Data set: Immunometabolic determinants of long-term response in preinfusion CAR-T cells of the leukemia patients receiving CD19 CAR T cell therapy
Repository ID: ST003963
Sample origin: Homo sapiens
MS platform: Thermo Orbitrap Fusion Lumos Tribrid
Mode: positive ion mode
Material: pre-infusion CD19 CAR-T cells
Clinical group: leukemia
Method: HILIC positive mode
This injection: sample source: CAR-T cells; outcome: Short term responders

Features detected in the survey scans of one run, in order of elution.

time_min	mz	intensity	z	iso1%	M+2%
12.00	74.096	7.3e5	-	-	-
12.00	115.087	5.9e5	-	-	-
12.01	111.055	2.8e5	-	-	-
12.06	593.598	8.5e4	1	40	-
12.12	111.055	2.5e5	-	-	-
12.20	124.087	1.3e5	-	-	-
12.20	98.071	9.8e4	-	-	-
12.22	131.118	8.9e5	-	-	-
12.22	137.071	1.2e5	-	-	-
12.25	83.060	5.3e5	-	-	-
12.27	85.076	3.4e5	-	-	-
12.27	124.087	2.5e5	-	-	-
12.31	550.628	8.8e4	-	-	-
12.33	74.096	7.5e5	-	-	-
12.36	83.060	5.3e5	-	-	-
12.37	131.118	7.9e5	-	-	-
12.37	124.087	3.1e5	-	-	-
12.37	98.071	2.3e5	-	-	-
12.42	123.055	8.9e5	-	-	-
12.42	124.087	2.6e5	-	-	-
12.42	98.071	1.9e5	-	-	-
12.46	74.096	7.6e5	-	-	-
12.46	266.173	1.2e5	-	-	-
12.50	123.055	8.3e5	-	-	-
12.53	74.096	7.4e5	-	-	-
12.53	83.060	5.5e5	-	-	-
12.53	114.091	2.9e5	-	-	-
12.56	98.071	4.1e5	-	-	-
12.57	107.967	1.2e5	-	-	-
12.60	83.060	6.4e5	-	-	-
12.60	110.071	3.0e5	-	-	-
12.60	140.082	2.1e5	-	-	-
12.60	126.103	1.2e5	-	-	-
12.60	112.087	1.1e5	-	-	-
12.64	74.096	6.9e5	-	-	-
12.68	74.096	7.4e5	-	-	-
12.68	98.071	3.6e5	-	-	-
12.70	178.286	1.1e5	-	-	-
12.71	178.283	8.5e4	-	-	-
12.73	123.055	8.2e5	-	-	-
